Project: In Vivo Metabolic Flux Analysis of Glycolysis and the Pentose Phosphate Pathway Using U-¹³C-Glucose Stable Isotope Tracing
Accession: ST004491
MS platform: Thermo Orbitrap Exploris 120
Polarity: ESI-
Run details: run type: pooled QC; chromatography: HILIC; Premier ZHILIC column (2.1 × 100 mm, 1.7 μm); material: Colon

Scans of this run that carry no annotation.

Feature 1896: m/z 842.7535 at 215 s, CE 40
59.014 36
156.991 20
177.202 3
201.072 32
202.079 100
202.978 3
203.087 95
207.118 3
352.948 5
394.880 4
450.841 4
536.747 3

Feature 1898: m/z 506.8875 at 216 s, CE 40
59.014 18
92.052 3
156.991 10
201.072 35
202.055 3
202.079 100
203.087 92

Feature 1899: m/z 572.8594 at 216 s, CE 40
59.014 26
141.018 8
156.990 4
163.986 3
201.072 43
202.056 2
202.079 93
203.053 3
203.087 100
241.972 3
278.928 17
282.823 3
376.910 4

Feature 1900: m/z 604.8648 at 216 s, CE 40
59.014 19
84.911 2
92.889 3
156.991 18
201.072 37
202.079 100
203.087 88
210.833 3
338.931 3
399.077 3

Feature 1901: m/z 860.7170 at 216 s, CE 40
59.014 9
132.947 3
156.991 3
201.071 37
202.056 6
202.079 100
203.087 99
370.832 3
468.811 6

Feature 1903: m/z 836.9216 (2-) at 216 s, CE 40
52.011 3
59.014 3
66.000 2
67.662 2
82.721 3
134.454 3
201.071 33
202.079 100
203.087 85
248.786 3
291.008 3
327.362 3
777.896 13
778.388 8
1073.768 3

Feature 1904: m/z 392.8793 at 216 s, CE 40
59.014 52
60.894 3
141.017 3
156.992 10
201.072 42
202.079 100
203.087 91
252.069 3

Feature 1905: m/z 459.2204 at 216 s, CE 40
78.959 3
82.011 3
175.184 3
201.071 46
201.093 4
202.079 100
203.053 3
203.087 92
351.036 3
429.213 5
459.221 4

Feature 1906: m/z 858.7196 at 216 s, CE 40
59.014 5
69.065 3
93.076 3
132.946 3
201.072 38
202.079 94
203.087 100
205.036 3
466.811 6

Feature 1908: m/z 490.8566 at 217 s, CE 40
59.014 38
156.991 15
201.071 32
202.079 100
203.087 96
294.904 5
370.804 3

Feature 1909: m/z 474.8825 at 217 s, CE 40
53.894 3
59.014 12
141.017 5
184.800 3
201.071 33
202.079 100
203.087 95
236.014 3
277.752 2
278.929 7

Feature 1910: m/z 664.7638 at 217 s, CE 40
201.071 32
202.079 100
203.087 99
303.317 3
328.911 3
370.832 3

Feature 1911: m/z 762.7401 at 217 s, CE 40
59.014 5
63.038 3
122.136 3
176.002 3
201.071 32
202.079 91
203.087 100
362.902 3
370.832 4
379.770 3
485.806 4

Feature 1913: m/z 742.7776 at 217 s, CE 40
59.014 17
156.991 10
201.071 34
202.079 100
202.103 5
203.087 98
253.015 3
350.868 6
376.038 3
392.879 3
448.848 4
571.485 3

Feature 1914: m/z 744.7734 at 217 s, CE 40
52.914 3
59.014 24
64.982 3
65.063 3
156.992 12
176.953 3
201.071 41
202.079 100
203.087 100
330.331 3
352.866 4
450.837 4
715.391 3

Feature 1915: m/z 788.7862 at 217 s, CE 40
59.014 11
113.992 3
156.992 3
201.032 3
201.071 35
202.079 100
203.087 91
324.314 3
329.224 3
394.879 6
535.423 3
554.224 3
744.847 3

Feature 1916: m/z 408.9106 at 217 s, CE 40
59.014 28
82.989 3
156.991 13
201.072 40
202.079 100
203.087 94
207.028 3

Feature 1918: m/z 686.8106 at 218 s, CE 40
59.014 77
98.992 3
156.991 41
201.072 36
202.079 100
203.087 87
294.903 17
392.880 44
473.943 3
490.359 3

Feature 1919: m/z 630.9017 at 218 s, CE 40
59.014 12
141.017 10
172.818 3
201.071 38
202.079 100
203.087 100
336.894 3

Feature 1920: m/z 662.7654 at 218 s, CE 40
59.014 4
59.059 3
132.947 6
147.858 3
201.072 36
202.079 100
203.087 94
259.264 3
368.838 9
627.440 3

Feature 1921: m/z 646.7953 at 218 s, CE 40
59.014 20
116.973 5
134.060 3
156.992 16
201.072 41
202.079 95
203.087 100
236.816 3
352.866 5
567.884 3

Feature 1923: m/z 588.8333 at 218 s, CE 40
59.014 72
156.991 28
201.071 37
202.079 99
203.087 100
294.903 24
392.881 9

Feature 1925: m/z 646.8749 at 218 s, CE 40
59.014 23
73.925 3
156.991 16
201.072 45
202.079 99
203.087 100
254.883 3
352.862 6
606.888 3

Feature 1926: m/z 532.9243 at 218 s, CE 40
59.014 15
141.017 8
156.901 3
201.072 41
202.079 96
203.087 100
274.911 3
324.080 3

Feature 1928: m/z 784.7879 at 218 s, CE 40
53.948 3
59.014 36
156.991 19
201.071 29
202.079 100
203.053 3
203.087 91
294.904 5
392.882 27
490.858 7
646.391 3
687.582 3

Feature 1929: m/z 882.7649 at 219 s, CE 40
59.014 26
102.137 3
104.000 3
156.991 14
193.806 3
201.072 38
202.079 100
203.052 3
203.087 97
294.906 4
389.419 3
392.881 11
490.861 7

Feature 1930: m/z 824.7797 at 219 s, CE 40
59.014 14
109.854 3
156.991 6
201.072 38
202.053 4
202.079 100
203.087 99
219.082 4
236.861 4
278.930 4
400.747 4
405.456 3
432.877 4
509.426 3

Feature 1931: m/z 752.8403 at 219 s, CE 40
59.014 10
141.017 7
201.072 42
202.079 100
203.087 97
262.954 5
360.936 7
619.925 3
678.349 3

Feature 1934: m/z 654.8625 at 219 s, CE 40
59.014 7
103.072 3
141.018 6
201.072 35
202.079 100
203.087 96
219.081 3
262.955 6
279.845 2
317.220 2
360.929 5
381.123 2

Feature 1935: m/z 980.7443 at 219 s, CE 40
55.004 2
59.014 7
63.936 3
156.992 3
201.072 39
202.079 100
203.087 98
226.108 2
294.905 3
947.077 2

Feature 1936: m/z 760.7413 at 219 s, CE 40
59.014 3
201.072 41
202.079 100
203.087 94
368.834 2

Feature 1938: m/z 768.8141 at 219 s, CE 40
53.076 2
59.014 12
100.104 2
141.017 8
156.991 3
201.071 36
202.054 4
202.079 93
203.087 100
278.930 7
306.693 2
368.972 2
376.905 12
474.883 2

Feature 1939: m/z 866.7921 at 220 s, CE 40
59.014 10
141.017 4
155.922 2
156.992 3
201.071 41
202.079 100
203.087 96
278.927 5
376.908 8
471.927 3
474.887 6
650.275 2

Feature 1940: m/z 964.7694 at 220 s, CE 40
59.014 5
141.017 2
201.072 39
202.079 100
203.087 96
620.544 2

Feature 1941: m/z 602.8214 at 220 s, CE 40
59.014 2
97.040 2
192.904 8
201.071 37
201.093 3
202.079 96
203.087 100
210.914 5
267.261 2
308.891 4
406.812 3
559.935 2

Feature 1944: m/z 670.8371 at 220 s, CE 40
59.014 24
141.017 10
156.992 4
201.072 38
202.079 96
203.087 100
266.259 2
278.930 8
376.907 12
422.320 2
438.083 3

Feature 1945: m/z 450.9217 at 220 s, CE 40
59.014 26
156.991 13
201.072 36
202.079 100
202.103 5
203.087 98

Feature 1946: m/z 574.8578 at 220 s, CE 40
59.014 10
110.908 2
156.992 2
201.072 31
202.079 100
203.051 3
203.087 92
278.929 3

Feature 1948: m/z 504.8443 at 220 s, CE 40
58.895 2
79.090 2
192.904 8
201.071 34
202.079 100
203.087 89
210.915 3

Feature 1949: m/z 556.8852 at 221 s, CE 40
59.014 7
141.017 4
201.071 42
202.027 2
202.079 96
203.053 3
203.087 100
241.977 2
262.953 3

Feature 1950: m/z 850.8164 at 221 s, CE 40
59.014 5
141.017 2
201.072 40
202.079 100
203.087 82
360.932 3
649.497 2
668.298 2

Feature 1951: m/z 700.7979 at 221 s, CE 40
115.148 2
147.159 2
192.904 4
199.024 3
201.071 38
202.079 100
203.052 3
203.087 94

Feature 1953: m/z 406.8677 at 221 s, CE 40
91.096 2
192.904 15
201.071 37
202.058 2
202.079 98
203.087 100
210.914 5
225.061 2

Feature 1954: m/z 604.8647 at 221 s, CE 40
59.014 7
156.992 4
201.072 43
202.079 100
203.051 3
203.087 100
210.912 2
312.752 2
484.666 2

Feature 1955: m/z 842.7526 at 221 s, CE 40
59.014 5
107.040 2
201.071 33
202.079 92
202.103 4
203.087 100
219.082 3
572.308 2

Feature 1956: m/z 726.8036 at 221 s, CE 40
59.014 5
201.071 36
202.079 96
203.052 3
203.087 100
334.184 2

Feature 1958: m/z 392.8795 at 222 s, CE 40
59.014 49
91.025 3
141.018 4
156.992 9
201.072 34
202.054 4
202.079 100
203.087 96
294.914 4
321.053 3

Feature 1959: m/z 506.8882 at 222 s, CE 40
59.014 7
201.071 41
202.079 100
203.087 95
212.912 4

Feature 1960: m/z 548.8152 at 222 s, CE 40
57.950 4
59.014 11
156.991 4
201.072 46
202.058 3
202.079 100
202.103 5
203.087 94
258.793 3

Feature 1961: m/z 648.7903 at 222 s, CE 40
90.936 3
99.041 3
156.992 3
187.238 3
201.072 43
202.079 97
203.087 100
234.909 3
286.814 4
602.952 3

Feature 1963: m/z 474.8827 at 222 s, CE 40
59.014 13
83.005 3
141.016 5
201.071 39
202.079 100
202.103 5
203.087 90
257.042 3
278.928 3
351.937 3
381.133 3

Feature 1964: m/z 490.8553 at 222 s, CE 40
59.014 15
131.057 3
156.991 4
201.071 31
202.079 100
203.087 82
219.081 3

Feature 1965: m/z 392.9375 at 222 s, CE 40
52.042 4
59.014 40
156.991 11
201.071 36
202.079 100
203.087 84
270.914 3
289.783 3
294.918 4
322.990 3
389.274 3

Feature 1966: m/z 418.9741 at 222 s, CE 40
57.018 3
59.014 7
79.962 3
119.891 3
141.018 9
201.072 32
202.079 100
203.048 3
203.087 89

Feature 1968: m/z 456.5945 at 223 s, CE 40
78.959 12
85.952 3
134.047 5
201.072 34
202.079 100
203.087 84

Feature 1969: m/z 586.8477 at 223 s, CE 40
112.037 3
176.929 3
201.071 36
202.079 100
203.087 87
226.812 3

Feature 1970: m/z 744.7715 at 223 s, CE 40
78.949 3
201.071 37
202.079 100
203.087 95
252.988 3
272.992 3
279.080 3
399.973 3
551.463 3

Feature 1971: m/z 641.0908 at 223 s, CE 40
67.005 3
201.071 37
202.079 98
203.025 3
203.052 3
203.087 100
385.117 3
591.447 3
606.937 4

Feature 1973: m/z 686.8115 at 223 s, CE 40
59.014 7
85.018 3
201.072 32
202.079 100
203.087 96
319.986 3
392.887 5
394.770 3
509.227 3
646.592 3

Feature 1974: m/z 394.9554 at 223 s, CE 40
59.014 15
199.002 4
201.071 36
202.079 100
203.087 94
222.815 3

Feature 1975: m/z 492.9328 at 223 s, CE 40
58.912 3
59.014 8
156.991 3
199.002 3
201.072 34
202.079 100
203.087 88
240.253 3

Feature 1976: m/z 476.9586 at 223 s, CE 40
59.014 5
141.017 6
183.028 5
201.071 38
202.079 100
203.087 96
217.013 3
243.078 3
250.920 3
323.946 3
373.822 4

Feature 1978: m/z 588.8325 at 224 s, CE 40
59.014 8
113.854 3
122.050 3
156.991 3
201.072 31
202.079 100
203.087 88
378.748 3
435.045 3
